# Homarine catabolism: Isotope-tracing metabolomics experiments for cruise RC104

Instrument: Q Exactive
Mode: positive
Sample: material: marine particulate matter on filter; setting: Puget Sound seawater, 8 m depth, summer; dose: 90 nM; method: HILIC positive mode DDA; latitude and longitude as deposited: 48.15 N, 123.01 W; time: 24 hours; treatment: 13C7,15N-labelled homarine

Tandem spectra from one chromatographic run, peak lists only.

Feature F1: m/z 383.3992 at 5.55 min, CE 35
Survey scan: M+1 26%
strong (>30%): 193.1335 313.1761
medium (5-30%): 78.9810 182.2025

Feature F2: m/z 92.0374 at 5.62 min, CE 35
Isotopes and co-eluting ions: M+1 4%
strong (>30%): 52.0190
medium (5-30%): 50.7869 65.0268 65.6335 67.4969 68.3751 71.4133 74.2090 74.2120 74.2817 74.3020 92.0375

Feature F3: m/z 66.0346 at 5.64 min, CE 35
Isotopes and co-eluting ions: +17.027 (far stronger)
strong (>30%): 66.0346
weak (<5%): 53.4534 57.1123 61.5928 62.3710

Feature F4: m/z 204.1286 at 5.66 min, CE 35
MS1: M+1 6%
strong (>30%): 146.0755
medium (5-30%): 59.0612
weak (<5%): 67.9566 106.1409 119.9026 126.1531

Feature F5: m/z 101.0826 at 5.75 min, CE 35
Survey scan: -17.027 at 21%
strong (>30%): 101.0828
weak (<5%): 59.0612 74.0972 75.0688

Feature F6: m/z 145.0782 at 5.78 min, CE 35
strong (>30%): 145.0786
medium (5-30%): 100.0795 101.0554 101.0615
weak (<5%): 100.0857 101.0828 102.0586 121.9666 130.0534 130.0597

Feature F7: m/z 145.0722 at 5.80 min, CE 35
strong (>30%): 145.0720
medium (5-30%): 101.0553
weak (<5%): 100.0795 100.0856 101.0615 101.0828 102.0586 121.9664 130.0531 130.0594

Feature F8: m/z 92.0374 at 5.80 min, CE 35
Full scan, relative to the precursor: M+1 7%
strong (>30%): 52.0190
medium (5-30%): 57.9911 60.0635 65.0267 88.9517 92.0373

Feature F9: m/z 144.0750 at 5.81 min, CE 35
strong (>30%): 99.0761 100.0520 100.0795 101.0554 129.0499
medium (5-30%): 102.0586 130.0534

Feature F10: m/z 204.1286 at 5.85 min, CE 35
strong (>30%): 146.0756
medium (5-30%): 59.0612
weak (<5%): 162.0992

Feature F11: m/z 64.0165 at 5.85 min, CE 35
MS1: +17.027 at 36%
strong (>30%): 64.0190

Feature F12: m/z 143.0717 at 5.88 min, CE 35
strong (>30%): 143.0717
medium (5-30%): 98.0727 99.0486 99.0760 100.0520 128.0466
weak (<5%): 98.0789 99.0547 99.0823 100.0579 101.0553 128.0528 129.0499

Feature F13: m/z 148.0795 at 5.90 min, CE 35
strong (>30%): 148.0797
medium (5-30%): 101.0827 102.0586
weak (<5%): 130.0289 131.0568 133.0607

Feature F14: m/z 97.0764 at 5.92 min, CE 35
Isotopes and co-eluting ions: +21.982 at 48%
strong (>30%): 97.0766
weak (<5%): 55.9316 56.0503 70.0659 77.9064

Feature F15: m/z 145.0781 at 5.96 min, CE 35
strong (>30%): 145.0786
medium (5-30%): 100.0796 100.0857 101.0554 101.0616 130.0534
weak (<5%): 101.0829 102.0587 121.9664 130.0597 131.0566

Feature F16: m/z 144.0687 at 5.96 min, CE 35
strong (>30%): 144.0689
weak (<5%): 99.0761 100.0520 100.0795 101.0554 129.0500 130.0533

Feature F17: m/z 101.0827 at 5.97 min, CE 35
strong (>30%): 101.0827
weak (<5%): 59.0611 72.0717

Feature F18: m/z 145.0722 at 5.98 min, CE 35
strong (>30%): 145.0723
medium (5-30%): 101.0554
weak (<5%): 100.0795 100.0857 101.0615 101.0828 102.0587 130.0534 130.0596 131.0568

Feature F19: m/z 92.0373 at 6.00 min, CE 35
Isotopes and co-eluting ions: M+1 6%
strong (>30%): 52.0190
medium (5-30%): 65.0267 65.0393 92.0373

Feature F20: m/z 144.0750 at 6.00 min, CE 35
strong (>30%): 99.0761 100.0520 100.0794 101.0553 129.0500
medium (5-30%): 102.0587 130.0534

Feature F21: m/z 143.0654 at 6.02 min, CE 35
strong (>30%): 143.0655
weak (<5%): 98.0727 98.0789 99.0486 99.0548 99.0761 100.0520 100.0578 101.0553 128.0466 128.0529 129.0499

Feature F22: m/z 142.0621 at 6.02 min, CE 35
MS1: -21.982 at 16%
strong (>30%): 142.0622
weak (<5%): 97.0694 97.0757 98.0452 98.0727 99.0486 99.0549 100.0519 127.0433 128.0466

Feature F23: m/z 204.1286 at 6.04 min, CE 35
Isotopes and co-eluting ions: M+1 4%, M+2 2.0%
strong (>30%): 146.0755
medium (5-30%): 59.0612
weak (<5%): 145.0720

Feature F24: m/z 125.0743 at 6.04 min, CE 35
strong (>30%): 102.0587
medium (5-30%): 125.0750
weak (<5%): 84.0482 84.0813 101.0553 118.0234

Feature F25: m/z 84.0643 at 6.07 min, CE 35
strong (>30%): 55.0371 84.0642

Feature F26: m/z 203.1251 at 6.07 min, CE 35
strong (>30%): 145.0721 145.0785
medium (5-30%): 59.0612 161.0964
weak (<5%): 128.9536

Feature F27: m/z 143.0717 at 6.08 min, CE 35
strong (>30%): 143.0719
medium (5-30%): 98.0727 99.0487 99.0762 100.0520 128.0468
weak (<5%): 98.0789 99.0549 100.0579 101.0553 128.0528 129.0501

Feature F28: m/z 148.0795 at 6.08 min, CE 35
strong (>30%): 148.0797
medium (5-30%): 102.0587
weak (<5%): 101.0828 131.0566 133.0610

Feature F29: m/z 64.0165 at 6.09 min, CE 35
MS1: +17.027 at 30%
strong (>30%): 50.2139 52.1668 58.1649 58.2144 58.2387 58.2411 59.1022 60.4273 60.4706 62.0006 62.0660 64.0191

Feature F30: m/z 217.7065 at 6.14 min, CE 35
strong (>30%): 85.0292
medium (5-30%): 58.0642 63.0522 72.9675 89.9604 105.9556 126.8472 161.0960 182.2089 213.8214

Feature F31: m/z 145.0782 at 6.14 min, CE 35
strong (>30%): 145.0786
medium (5-30%): 100.0795 101.0554 101.0615
weak (<5%): 100.0856 101.0827 102.0587 130.0534 130.0597 131.0567

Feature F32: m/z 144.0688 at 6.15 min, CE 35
strong (>30%): 144.0688
weak (<5%): 99.0761 100.0582 100.0794 101.0554 129.0499 130.0534

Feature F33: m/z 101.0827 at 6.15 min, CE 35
strong (>30%): 101.0828
weak (<5%): 101.0554 101.0617 101.1078

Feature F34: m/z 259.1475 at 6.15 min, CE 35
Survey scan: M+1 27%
strong (>30%): 114.0916 161.0963 175.1117 185.0475 189.1638 217.1594 231.1750
medium (5-30%): 53.9243 184.8324 187.1488

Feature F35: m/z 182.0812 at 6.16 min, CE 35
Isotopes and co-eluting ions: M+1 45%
strong (>30%): 182.0813
medium (5-30%): 124.0395 139.1231 167.0580
weak (<5%): 50.0309 59.0499 74.0108 94.0657 95.0497 103.0393 135.9917 136.0757 138.0550 160.9759

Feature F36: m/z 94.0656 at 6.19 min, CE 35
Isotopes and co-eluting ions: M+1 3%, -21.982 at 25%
strong (>30%): 94.0657
weak (<5%): 67.0549 71.0298

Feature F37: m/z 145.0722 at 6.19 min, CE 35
strong (>30%): 145.0723
medium (5-30%): 100.0795 101.0554
weak (<5%): 100.0856 101.0616 101.0828 102.0587 130.0534 130.0596 131.0566

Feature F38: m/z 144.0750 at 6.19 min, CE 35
strong (>30%): 144.0752
medium (5-30%): 99.0761 100.0521 101.0554
weak (<5%): 99.0823 100.0581 100.0793 100.0857 101.0615 102.0587 129.0499 129.0563 130.0534

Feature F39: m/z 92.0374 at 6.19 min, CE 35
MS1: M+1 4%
strong (>30%): 52.0190
medium (5-30%): 65.0268 82.0671 92.0376

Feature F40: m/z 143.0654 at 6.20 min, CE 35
strong (>30%): 143.0655
weak (<5%): 98.0728 98.0791 99.0487 99.0549 99.0761 100.0520 100.0581 101.0553 128.0466 128.0527 129.0502
